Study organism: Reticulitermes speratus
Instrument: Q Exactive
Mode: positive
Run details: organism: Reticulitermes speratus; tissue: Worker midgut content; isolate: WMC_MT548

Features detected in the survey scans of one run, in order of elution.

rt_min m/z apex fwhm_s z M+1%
46.71 922.735 4.9e4 8 - -
46.71 907.716 4.2e4 22 1 55
46.71 818.673 2.4e4 22 - -
46.75 886.787 1.4e5 24 1 70
46.75 304.234 5.2e4 12 - -
46.78 339.345 2.6e4 91 - -
46.78 332.960 2.5e4 37 - -
46.83 394.293 2.4e4 22 - -
46.85 796.742 1.5e5 12 1 52
46.85 817.670 4.4e4 20 - -
46.88 952.818 9.5e4 11 1 46
46.95 796.715 1.5e5 10 1 52
46.95 945.732 8.3e4 8 1 74
46.95 954.677 4.9e4 13 - -
46.95 603.535 2.9e4 8 - -
46.98 549.488 8.8e4 10 - -
46.98 388.342 3.0e4 36 - -
46.98 356.279 2.6e4 70 - -
46.98 255.232 2.6e4 18 - -
46.98 530.870 2.5e4 33 - -
46.98 593.598 2.5e4 54 - -
46.98 309.858 2.4e4 54 - -
47.05 790.590 3.6e4 70 - -
47.05 761.221 3.4e4 36 1 65
47.05 320.207 2.5e4 262 - -
47.11 696.687 4.4e4 20 - -
47.11 233.154 2.4e4 29 - -
47.14 926.817 1.6e5 13 1 67
47.14 329.121 7.6e4 277 - -
47.14 810.758 7.2e4 32 1 70
47.14 601.519 6.2e4 9 - -
47.14 321.247 3.8e4 90 - -
47.14 571.462 3.4e4 25 - -
47.14 401.262 3.1e4 34 - -
47.14 490.318 2.9e4 13 - -
47.14 963.704 2.7e4 13 - -
47.14 345.939 2.7e4 20 - -
47.14 446.120 2.5e4 15 - -
47.14 303.217 2.5e4 47 - -
47.14 359.993 2.4e4 77 - -
47.17 304.230 8.6e4 15 - -
47.17 225.200 3.5e4 8 - -
47.17 386.222 2.9e4 31 - -
47.17 283.263 2.8e4 29 - -
47.17 831.685 2.4e4 22 - -
47.17 279.184 2.4e4 27 - -
47.21 841.726 7.1e4 11 1 55
47.21 615.488 2.7e4 29 - -
47.21 335.221 2.7e4 180 - -
47.21 328.081 2.4e4 56 - -
47.24 301.126 1.3e5 768 - -
47.24 947.742 3.4e4 32 - -
47.27 361.913 2.9e4 16 - -
47.30 332.960 2.4e4 29 - -
47.39 893.758 5.9e4 10 1 58
47.39 710.704 3.1e4 8 - -
47.39 304.297 2.5e4 25 - -
47.42 909.732 1.6e5 12 1 66
47.45 304.194 2.8e4 21 - -
47.47 304.307 3.3e4 14 - -
47.58 914.818 4.5e4 17 1 57
47.58 251.185 3.1e4 163 - -
47.62 287.238 2.4e4 9 - -
47.67 318.191 2.4e4 27 - -
47.71 513.091 2.3e4 26 - -
47.76 520.333 2.4e4 48 - -
47.79 926.818 6.6e4 7 - -
47.79 845.701 5.0e4 16 - -
47.79 239.200 2.4e4 26 - -
47.83 489.816 8.4e4 10 - -
47.83 570.458 8.4e4 33 - -
47.83 304.267 8.2e4 391 - -
47.83 342.264 7.0e4 33 - -
47.83 445.790 5.7e4 33 - -
47.83 284.295 5.6e4 45 - -
47.83 371.316 5.3e4 17 - -
47.83 452.322 4.5e4 22 - -
47.83 251.000 4.3e4 12 - -
47.83 226.159 2.9e4 37 - -
47.83 272.186 2.9e4 9 - -
47.83 285.969 2.8e4 26 - -
47.83 389.269 2.6e4 18 - -
47.83 703.540 2.4e4 35 - -
47.86 930.848 1.4e5 8 1 89
47.86 280.162 1.3e5 1382 - -
47.86 916.833 1.0e5 8 - -
47.86 225.704 1.0e5 8 - -
47.86 982.709 7.6e4 10 1 57
47.86 1008.725 6.8e4 10 - -
47.86 225.955 6.7e4 6 - -
47.86 241.203 6.0e4 15 - -
47.86 304.176 5.9e4 17 - -
47.86 282.279 5.8e4 107 - -
47.86 249.206 5.0e4 50 - -
47.86 533.341 4.2e4 14 - -
47.86 966.730 4.2e4 8 - -
47.86 267.159 3.9e4 16 - -
47.86 297.082 3.7e4 30 - -
47.86 313.143 3.6e4 35 - -
47.86 378.264 3.3e4 18 - -
47.86 269.175 3.2e4 42 - -
47.86 614.182 3.1e4 37 - -
47.86 724.720 3.1e4 16 - -
47.86 302.196 3.1e4 15 - -
47.86 222.170 3.0e4 40 - -
47.86 318.228 2.8e4 52 - -
47.86 233.154 2.6e4 17 - -
47.86 304.194 2.4e4 11 - -
47.89 511.830 5.5e4 14 - -
47.89 539.164 5.5e4 38 - -
47.89 350.326 5.1e4 18 - -
47.89 306.263 3.2e4 20 - -
47.92 269.247 4.0e4 32 - -
47.92 239.143 3.5e4 269 - -
47.92 468.305 3.0e4 8 - -
47.92 239.128 2.7e4 12 - -
47.92 267.185 2.4e4 53 - -
47.96 318.191 2.7e4 25 - -
47.99 488.395 3.4e4 171 - -
47.99 304.895 2.6e4 36 - -
48.02 928.834 1.1e5 20 - -
48.02 318.908 3.1e4 75 - -
48.02 304.303 3.0e4 70 - -
48.05 885.732 1.6e5 9 1 46
48.05 869.758 3.7e4 9 1 75
48.09 895.774 1.2e5 9 1 58
48.11 929.836 6.4e4 26 - -
48.11 949.764 4.2e4 15 1 53
48.11 483.016 2.4e4 9 - -
48.14 533.341 2.3e4 31 - -
48.22 916.834 1.0e5 12 1 63
48.22 937.764 2.5e4 17 - -
48.25 304.263 4.9e4 40 - -
48.25 355.106 2.4e4 98 - -
48.28 738.734 3.0e4 9 - -
48.42 260.154 2.3e4 37 - -
48.53 338.009 2.7e4 64 - -
48.53 258.899 2.4e4 118 - -
48.56 304.299 2.9e4 24 - -
48.56 304.193 2.7e4 21 - -
48.60 790.590 3.5e4 23 - -
48.63 883.773 1.5e5 10 1 87
48.63 852.803 8.3e4 10 1 59
48.63 571.461 3.2e4 29 - -
48.66 762.219 2.4e4 54 - -
48.69 227.201 2.9e4 21 - -
48.69 389.269 2.6e4 45 - -
48.78 951.779 8.9e4 11 1 68
48.84 892.834 1.5e5 9 1 55
48.87 918.850 1.4e5 10 1 69
48.87 939.779 5.5e4 7 - -
48.87 913.764 3.6e4 9 - -
48.98 304.303 2.6e4 49 - -
49.03 530.903 2.4e4 37 - -
49.10 304.234 5.3e4 37 - -
49.25 304.308 2.6e4 18 - -
49.29 344.228 2.4e4 100 - -
49.37 927.779 1.0e5 9 1 54
49.37 421.150 3.9e4 298 - -
49.37 953.795 3.6e4 9 1 50
49.37 403.002 3.0e4 86 - -
49.40 932.866 1.3e5 12 1 60
49.40 880.833 3.0e4 9 1 74
49.43 840.570 6.2e4 12 1 76
49.46 477.223 2.4e4 111 - -
49.49 269.063 4.3e4 634 - -
49.59 465.144 2.4e4 55 - -
49.63 420.319 1.4e5 7 - -
49.63 457.272 4.7e4 10 - -
49.63 441.298 2.6e4 41 - -
49.75 914.589 7.7e4 15 1 48
49.82 1121.996 3.0e4 19 - -
49.85 659.514 2.3e4 183 - -
49.88 615.488 2.8e4 38 - -
49.97 304.234 5.3e4 43 - -
50.00 988.608 3.1e4 16 1 83
50.05 431.238 2.8e4 31 - -
50.14 304.303 3.1e4 21 - -
50.14 304.188 2.5e4 32 - -
50.22 428.382 2.4e4 71 - -
50.28 624.236 2.5e4 94 - -
50.31 287.205 2.6e4 412 - -
50.58 223.169 2.9e4 76 - -
50.69 608.386 2.7e4 63 - -
50.84 304.263 5.4e4 12 - -
50.88 304.298 2.8e4 57 - -
50.93 262.069 2.5e4 91 - -
51.04 489.816 2.5e4 42 - -
51.19 304.234 5.6e4 22 - -
51.22 255.159 2.4e4 166 - -
51.35 467.836 2.6e4 13 - -
51.44 467.803 2.5e4 24 - -
51.48 746.563 4.2e4 112 - -
51.59 304.190 2.6e4 43 - -
51.62 247.094 3.0e4 151 - -
51.80 304.298 3.0e4 9 - -
51.83 320.207 2.4e4 127 - -
51.93 274.274 5.1e4 58 - -
51.93 521.772 2.8e4 45 - -
51.93 349.201 2.7e4 20 - -
